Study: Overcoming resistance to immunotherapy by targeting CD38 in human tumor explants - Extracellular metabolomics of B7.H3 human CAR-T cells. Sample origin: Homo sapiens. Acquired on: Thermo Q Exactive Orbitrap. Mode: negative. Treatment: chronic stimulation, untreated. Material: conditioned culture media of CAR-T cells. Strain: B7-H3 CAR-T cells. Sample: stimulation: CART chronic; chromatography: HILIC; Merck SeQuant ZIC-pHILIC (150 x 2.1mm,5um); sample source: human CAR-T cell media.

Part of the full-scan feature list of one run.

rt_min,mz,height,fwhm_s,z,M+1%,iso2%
13.82,406.902,2.7e5,20,1,23,-
13.84,293.063,3.3e5,14,-,-,-
13.86,96.969,1.2e6,29,-,-,-
13.86,155.947,2.9e5,38,-,-,-
13.90,761.388,2.0e5,14,-,-,-
13.94,543.309,8.7e5,28,1,21,-
13.94,164.056,3.9e5,48,-,-,-
13.94,739.405,2.9e5,29,1,42,-
13.96,96.977,6.5e5,252,-,-,-
13.96,126.056,5.5e5,79,-,-,-
13.98,385.172,5.4e5,31,-,-,-
13.98,211.060,5.2e5,34,-,-,-
13.98,557.304,3.4e5,20,-,-,-
14.00,130.087,1.2e6,109,1,12,-
14.00,95.980,9.3e5,80,-,-,-
14.00,173.094,7.3e5,21,-,-,-
14.00,445.192,3.6e5,23,-,-,-
14.00,131.078,3.0e5,20,-,-,-
14.00,173.087,2.3e5,15,-,-,-
14.00,173.123,2.3e5,22,-,-,-
14.00,357.224,2.0e5,17,-,-,-
14.02,131.087,4.1e5,17,-,-,-
14.02,173.116,3.9e5,17,-,-,-
14.02,271.080,3.6e5,28,-,-,-
14.02,173.129,3.3e5,10,-,-,-
14.04,178.059,1.3e6,36,-,-,-
14.04,891.535,5.2e5,21,1,63,-
14.04,77.274,2.5e5,16,-,-,-
14.06,717.423,1.1e6,24,1,35,-
14.06,619.306,3.6e5,27,-,-,-
14.06,705.449,2.8e5,18,-,-,-
14.06,209.081,2.6e5,22,-,-,-
14.06,112.088,2.3e5,16,-,-,-
14.07,183.112,2.4e6,18,-,-,-
14.07,76.970,1.2e6,97,-,-,-
14.07,869.554,1.0e6,15,1,33,11
14.07,154.062,8.7e5,31,-,-,-
14.07,169.098,6.3e5,27,-,-,-
14.07,138.093,4.1e5,17,-,-,-
14.07,251.093,4.0e5,23,-,-,-
14.07,132.079,3.7e5,14,-,-,-
14.07,383.192,2.6e5,17,-,-,-
14.09,173.042,4.6e5,13,-,-,-
14.09,531.335,3.6e5,18,-,-,-
14.09,88.040,2.5e5,119,-,-,-
14.11,131.087,3.1e5,21,-,-,-
14.11,173.078,3.0e5,14,-,-,-
14.11,213.084,3.0e5,32,-,-,-
14.11,196.089,2.9e5,35,-,-,-
14.15,347.069,4.3e5,36,-,-,-
14.15,355.055,2.2e5,24,-,-,-
14.15,131.046,2.0e5,20,-,-,-
14.17,116.071,4.5e5,211,-,-,-
14.27,565.292,8.2e5,31,-,-,-
14.27,117.036,2.4e5,36,-,-,-
14.27,239.140,2.3e5,111,-,-,-
14.29,174.954,8.0e5,27,-,-,-
14.29,233.924,3.3e5,32,-,-,-
14.29,156.944,2.7e5,26,-,-,-
14.29,581.264,2.5e5,35,1,20,-
14.31,76.970,1.2e6,182,-,-,-
14.31,391.179,7.1e5,14,1,13,-
14.31,117.019,3.0e5,189,-,-,-
14.32,173.957,1.2e6,24,1,14,4
14.32,155.947,3.5e5,26,1,19,-
14.32,373.066,2.1e5,15,-,-,-
14.34,232.924,2.1e6,50,-,-,-
14.34,198.954,9.2e5,309,-,-,-
14.34,293.063,3.0e5,17,-,-,-
14.36,235.078,7.1e5,18,1,7,-
14.36,313.930,3.9e5,13,-,-,-
14.38,235.953,3.6e5,14,-,-,-
14.42,301.050,2.8e5,22,-,-,-
14.42,210.931,2.6e5,169,-,-,-
14.42,286.911,2.4e5,178,-,-,-
14.44,232.976,2.7e5,14,-,-,-
14.50,187.120,9.4e5,19,1,8,-
14.50,208.934,5.4e5,176,-,-,-
14.52,347.025,1.2e6,15,1,14,-
14.52,467.141,2.7e5,155,-,-,-
14.54,272.992,3.8e5,16,-,-,-
14.54,116.983,3.1e5,53,-,-,-
14.56,313.004,2.4e5,109,-,-,-
14.58,390.981,2.6e5,119,-,-,-
14.62,196.976,4.6e5,13,-,-,-
14.68,333.046,2.9e5,39,-,-,-
14.75,116.928,2.3e6,44,-,-,-
14.75,273.882,1.5e6,67,-,-,-
14.75,192.911,9.0e5,52,-,-,-
14.75,435.045,8.8e5,14,1,16,-
14.75,196.903,7.7e5,47,-,-,-
14.75,274.880,5.8e5,77,-,-,-
14.75,270.888,3.4e5,59,-,-,-
14.75,242.961,3.0e5,304,-,-,-
14.75,197.958,2.7e5,311,-,-,-
14.75,257.924,2.4e5,161,-,-,-
14.75,192.023,2.0e5,98,-,-,-
14.77,350.860,1.4e6,112,1,26,14
14.81,135.945,7.2e5,22,-,-,-
14.85,258.920,8.9e5,181,-,-,-
14.85,117.928,2.8e5,39,-,-,-
14.89,149.009,5.8e5,12,-,-,-
14.89,428.837,2.5e5,122,-,-,-
14.95,358.880,2.2e5,152,-,-,-
14.97,166.054,5.4e5,400,-,-,-
15.03,114.933,1.0e6,11,-,-,-
15.05,364.880,2.3e5,11,-,-,-
15.11,276.931,4.6e5,182,-,-,-
15.15,95.980,7.7e5,52,-,-,-
15.19,299.062,2.2e5,24,-,-,-
15.27,174.947,2.9e5,91,-,-,-
15.28,370.869,2.2e5,130,-,-,-
15.30,244.534,9.1e5,13,2,17,-
15.30,490.077,5.0e5,13,1,22,-
15.32,372.970,2.7e5,105,-,-,-
15.34,135.945,1.1e6,34,-,-,-
15.34,184.000,4.3e5,13,-,-,-
15.34,294.993,2.2e5,125,-,-,-
15.34,164.984,2.0e5,315,-,-,-
15.40,252.924,3.0e5,89,-,-,-
15.42,260.873,3.1e5,20,-,-,-
15.42,234.913,2.5e5,89,-,-,-
15.44,238.891,1.4e6,19,-,-,-
15.46,94.993,4.4e5,15,-,-,-
15.48,254.981,2.3e6,14,1,7,5
15.54,292.891,4.6e5,154,-,-,-
15.54,474.842,2.8e5,108,-,-,-
15.54,396.865,2.7e5,113,-,-,-
15.54,414.875,2.4e5,98,-,-,-
15.56,135.945,1.1e6,23,-,-,-
15.58,130.087,8.6e5,75,-,-,-
15.58,336.898,7.4e5,129,1,26,-
15.58,484.879,5.4e5,115,1,26,-
15.58,298.913,4.4e5,174,-,-,-
15.58,137.940,4.3e5,122,-,-,-
15.60,406.902,1.2e6,133,1,22,12
15.60,335.902,2.0e5,116,-,-,-
15.62,170.997,3.3e5,166,-,-,-
15.66,117.036,2.0e5,24,-,-,-
15.68,310.902,4.7e5,162,-,-,-
15.88,411.089,2.7e5,153,-,-,-
15.94,135.945,1.1e6,14,-,-,-
15.94,95.980,6.8e5,23,-,-,-
15.94,562.857,2.6e5,81,-,-,-
15.96,100.985,8.4e5,228,-,-,-
16.21,328.925,5.8e5,173,-,-,-
16.23,135.945,9.2e5,31,-,-,-
16.39,314.886,2.8e5,166,-,-,-
16.43,96.969,1.8e6,8,-,-,-
16.43,252.924,3.5e5,5,-,-,-
16.43,133.014,3.3e5,5,-,-,-
16.43,234.913,2.7e5,5,-,-,-
16.43,105.019,2.6e5,169,-,-,-
16.49,270.007,4.4e5,19,1,14,-
16.53,194.939,2.4e5,187,-,-,-
16.57,135.945,7.0e5,7,-,-,-
16.71,220.936,2.5e5,178,-,-,-
16.81,154.947,1.8e6,64,-,-,-
16.81,250.947,3.9e5,173,-,-,-
16.81,320.895,3.3e5,168,-,-,-
16.83,94.993,5.5e5,14,-,-,-
16.83,165.019,4.7e5,111,-,-,-
16.83,254.919,2.1e5,137,-,-,-
16.91,94.993,5.7e5,15,-,-,-
17.13,116.959,2.0e5,199,-,-,-
17.18,313.930,3.2e5,35,-,-,-
17.20,94.993,6.7e5,26,-,-,-
17.20,154.959,2.9e5,179,-,-,-
17.20,235.953,2.2e5,39,-,-,-
17.22,172.970,4.1e5,179,-,-,-
17.44,80.012,1.5e6,5,-,-,-
17.44,640.780,2.2e5,9,-,-,-
17.46,128.035,1.7e6,19,-,-,-
17.48,204.913,2.6e5,87,-,-,-
17.52,200.957,3.5e5,14,-,-,-
17.52,178.934,2.3e5,47,-,-,-
17.54,456.833,2.9e5,3,-,-,-
17.56,120.972,4.1e5,18,-,-,-
17.56,416.841,2.6e5,16,-,-,-
17.58,373.884,4.0e5,6,-,-,-
17.60,162.983,3.2e5,5,-,-,-
17.62,478.856,4.3e5,11,-,-,-
17.63,162.969,7.4e5,8,-,-,-
17.63,417.861,6.6e5,15,-,-,-
17.63,188.930,5.6e5,10,-,-,-
17.63,372.893,5.3e5,10,-,-,-
17.63,266.928,4.0e5,13,-,-,-
17.63,182.923,2.5e5,10,-,-,-
17.65,162.952,1.9e6,10,-,-,-
17.65,171.960,1.2e6,32,-,-,-
17.65,228.946,7.0e5,8,-,-,-
17.65,740.262,4.6e5,11,-,-,-
17.65,222.926,3.6e5,9,-,-,-
17.67,180.926,8.7e5,21,-,-,-
17.67,376.886,6.0e5,23,-,-,-
17.67,87.972,5.1e5,21,-,-,-
17.69,845.226,2.1e6,21,-,-,-
17.69,683.775,1.7e6,17,-,-,-
17.69,313.917,1.3e6,29,-,-,-
17.69,972.684,1.1e6,19,-,-,-
17.69,167.960,1.1e6,29,-,-,-
17.69,237.931,7.8e5,27,-,-,-
17.69,246.897,7.4e5,29,-,-,-
17.69,917.701,5.9e5,29,-,-,-
17.69,163.015,5.5e5,32,-,-,-
17.71,162.966,1.9e6,32,-,-,-
17.71,648.118,1.7e6,17,-,-,-
17.71,228.940,1.6e6,27,-,-,-
17.71,803.405,1.4e6,18,-,-,-
17.71,400.888,1.2e6,7,-,-,-
17.71,294.886,1.1e6,29,-,-,-
17.71,655.289,9.6e5,23,-,-,-
17.71,286.890,9.1e5,24,-,-,-
17.71,165.973,7.5e5,23,-,-,-
17.71,720.266,6.5e5,21,-,-,-
17.71,830.737,5.8e5,14,-,-,-
17.71,162.904,4.8e5,30,-,-,-
17.71,626.129,4.1e5,9,-,-,-
17.73,295.404,2.4e6,25,-,-,-
17.73,878.211,2.2e6,19,2,72,-
17.73,303.908,2.1e6,23,-,-,-
17.73,580.812,1.9e6,8,-,-,-
17.73,420.863,1.8e6,16,-,-,-
17.73,855.728,1.6e6,14,-,-,-
17.73,378.886,1.5e6,16,-,-,-
17.73,590.814,1.4e6,9,-,-,-
17.73,228.922,1.3e6,16,-,-,-
17.73,334.879,1.2e6,22,-,-,-
17.73,310.934,1.2e6,30,-,-,-
17.73,823.411,1.1e6,14,-,-,-
17.73,845.395,1.0e6,17,-,-,-
17.73,161.976,9.2e5,15,-,-,-
17.73,896.038,9.1e5,19,-,-,-
17.73,880.714,8.6e5,7,-,-,-
17.73,73.977,7.8e5,21,-,-,-
17.73,76.198,6.8e5,21,-,-,-
17.73,82.085,5.9e5,23,-,-,-
17.73,352.862,5.8e5,26,-,-,-
17.73,208.954,5.5e5,27,-,-,-
17.73,85.751,5.4e5,21,-,-,-
17.73,458.825,4.5e5,11,-,-,-
17.73,540.818,4.5e5,29,-,-,-
17.73,228.839,4.4e5,27,-,-,-
17.73,306.921,4.2e5,16,-,-,-
17.73,180.970,3.7e5,24,-,-,-
17.75,944.023,1.9e6,18,-,-,-
17.75,601.805,1.8e6,16,-,-,-
17.75,294.920,1.7e6,26,-,-,-
17.75,838.395,1.7e6,18,-,-,-
17.75,719.430,1.3e6,23,-,-,-
17.75,296.918,1.3e6,27,-,-,-
17.75,73.978,1.1e6,21,-,-,-
17.75,294.917,9.5e5,25,-,-,-
17.75,123.971,8.3e5,36,-,-,-
17.75,268.938,8.1e5,22,-,-,-
17.75,653.793,8.0e5,18,-,-,-
17.75,586.817,5.6e5,21,-,-,-
17.75,865.726,5.5e5,8,-,-,-
17.75,185.975,5.5e5,26,-,-,-
17.75,168.961,4.9e5,27,-,-,-
17.75,100.218,4.8e5,25,-,-,-
17.75,83.725,4.0e5,19,-,-,-
17.77,898.207,2.2e6,19,-,-,-
17.77,134.973,1.9e6,32,-,-,-
17.77,873.714,1.9e6,16,-,-,-
17.77,754.419,1.8e6,18,3,69,-
17.77,813.736,1.8e6,16,-,-,-
17.77,156.955,1.8e6,22,-,-,-
17.77,400.840,1.7e6,26,-,-,-
17.77,803.071,1.7e6,18,-,-,-
17.77,684.108,1.5e6,10,-,-,-
17.77,692.783,1.5e6,18,-,-,-
17.77,895.704,1.5e6,19,-,-,-
17.77,860.383,1.4e6,13,3,105,-
17.77,256.926,1.4e6,26,-,-,-
17.77,951.191,1.3e6,21,2,83,-
17.77,79.865,1.2e6,22,-,-,-
17.77,311.929,1.1e6,13,-,-,-
17.77,79.864,9.9e5,22,-,-,-
17.77,76.200,9.4e5,22,-,-,-
17.77,103.413,8.8e5,22,-,-,-
17.77,392.854,7.8e5,22,-,-,-
17.77,923.364,7.7e5,6,-,-,-
17.77,254.927,5.4e5,31,-,-,-
17.77,971.688,4.6e5,10,-,-,-
17.77,614.300,4.4e5,16,-,-,-
17.77,99.746,3.4e5,11,-,-,-
17.79,931.191,2.0e6,19,2,152,-
17.79,732.427,1.6e6,14,3,79,-
17.79,271.937,1.3e6,9,-,-,-
17.79,314.918,1.1e6,25,-,-,-
17.79,931.024,1.0e6,19,3,89,-
17.79,100.001,9.6e5,23,-,-,-
17.79,387.878,9.0e5,22,-,-,-
17.79,70.313,8.1e5,23,-,-,-
17.79,720.767,7.1e5,10,-,-,-
17.79,207.953,6.7e5,32,-,-,-
17.79,85.752,6.5e5,19,-,-,-
17.79,139.994,5.2e5,9,-,-,-
17.79,84.990,5.1e5,14,-,-,-
17.79,93.861,4.4e5,16,-,-,-
17.79,229.023,4.3e5,31,-,-,-
17.79,93.859,4.1e5,15,-,-,-
17.79,99.748,2.9e5,13,-,-,-
17.81,866.719,1.9e6,15,-,-,-
17.81,966.012,1.6e6,15,-,-,-
17.81,454.350,1.5e6,13,2,58,-
17.81,389.876,1.4e6,17,-,-,-
17.81,790.074,1.4e6,16,-,-,-
17.81,362.890,1.3e6,29,-,-,-
17.81,817.400,1.2e6,16,-,-,-
17.81,205.965,1.2e6,17,-,-,-
17.81,376.906,1.1e6,23,-,-,-
17.81,874.049,9.8e5,18,-,-,-
17.81,356.903,9.6e5,16,-,-,-
17.81,188.956,9.5e5,31,-,-,-
17.81,354.892,8.2e5,25,-,-,-
17.81,782.079,8.0e5,15,-,-,-
17.81,434.855,6.7e5,17,-,-,-
17.81,810.071,6.4e5,21,-,-,-
17.81,886.727,6.3e5,17,-,-,-
17.81,940.693,5.3e5,21,-,-,-
17.81,91.740,3.8e5,27,-,-,-
17.81,400.654,3.5e5,11,-,-,-
17.83,707.771,2.4e6,17,-,-,-
17.83,826.731,2.1e6,23,-,-,-
17.83,825.061,1.8e6,21,-,-,-
17.83,335.397,1.7e6,21,-,-,-
17.83,944.358,1.7e6,8,-,-,-
17.83,979.344,1.5e6,17,-,-,-
17.83,749.764,1.5e6,17,-,-,-
17.83,697.107,1.4e6,9,3,68,-
17.83,919.699,1.3e6,14,-,-,-
17.83,527.328,1.2e6,22,2,56,-
17.83,91.637,1.2e6,21,-,-,-
17.83,468.854,8.9e5,22,-,-,-
17.83,909.369,8.6e5,11,3,108,-
17.83,482.870,8.5e5,16,-,-,-
17.83,315.401,7.6e5,24,2,62,-
17.83,103.411,7.5e5,21,-,-,-
17.83,70.311,6.5e5,23,-,-,-
17.83,87.974,5.8e5,19,-,-,-
17.83,377.901,4.8e5,11,-,-,-
17.83,97.525,4.1e5,15,-,-,-
17.84,909.035,1.5e6,15,-,-,-
17.84,91.639,1.4e6,22,-,-,-
17.84,270.942,1.2e6,29,-,-,-
17.84,183.983,1.0e6,19,-,-,-
17.84,705.772,9.5e5,18,-,-,-
17.84,124.971,7.6e5,37,-,-,-
17.84,547.324,7.1e5,10,-,-,-
17.84,401.080,3.8e5,15,-,-,-
17.86,277.924,2.5e6,26,-,-,-
17.86,898.707,1.7e6,15,-,-,-
17.86,767.750,1.6e6,22,-,-,-
17.86,661.449,1.3e6,7,-,-,-
17.86,82.975,1.1e6,29,-,-,-
17.86,768.083,1.1e6,14,-,-,-
17.86,400.888,1.1e6,7,-,-,-
17.86,838.727,1.1e6,18,-,-,-
17.86,82.087,7.6e5,19,-,-,-
17.86,211.952,6.0e5,14,-,-,-
17.86,82.973,4.7e5,24,-,-,-
17.86,773.249,4.7e5,8,-,-,-
17.86,449.860,4.1e5,13,-,-,-
17.86,481.855,3.6e5,6,-,-,-
17.88,508.834,2.3e6,19,-,-,-
17.88,204.970,1.9e6,30,-,-,-
17.88,124.001,1.7e6,34,-,-,-
17.88,719.096,1.4e6,8,-,-,-
17.88,416.898,8.8e5,25,-,-,-
17.88,244.962,2.9e5,7,-,-,-
17.90,190.954,1.7e6,31,-,-,-
17.90,384.875,8.7e5,25,-,-,-
17.90,646.789,6.0e5,15,-,-,-
17.90,188.930,5.5e5,17,-,-,-
17.90,331.893,5.3e5,10,-,-,-
17.90,349.389,4.7e5,8,-,-,-
17.92,984.175,1.0e6,23,-,-,-
17.92,372.893,5.9e5,16,-,-,-
17.92,400.902,5.6e5,10,-,-,-
17.94,114.056,4.6e5,5,-,-,-
17.94,162.905,3.6e5,13,-,-,-
17.96,228.922,1.5e6,9,-,-,-
17.96,343.896,1.2e6,29,-,-,-
17.96,306.921,5.3e5,15,-,-,-
17.98,402.883,8.4e5,29,-,-,-
17.98,242.944,4.2e5,6,-,-,-
17.98,142.982,3.2e5,10,-,-,-
18.00,91.040,5.2e5,107,-,-,-
18.00,162.982,4.1e5,9,-,-,-
18.00,360.892,2.5e5,7,-,-,-
18.02,640.780,2.5e6,9,1,19,-
18.02,832.713,1.2e6,8,-,-,-
18.02,799.728,1.0e6,9,-,-,-
18.02,905.692,8.3e5,6,-,-,-
18.02,232.924,8.2e5,10,-,-,-
18.02,621.285,5.4e5,7,-,-,-
18.02,724.087,4.2e5,6,-,-,-
18.02,900.695,3.6e5,7,-,-,-
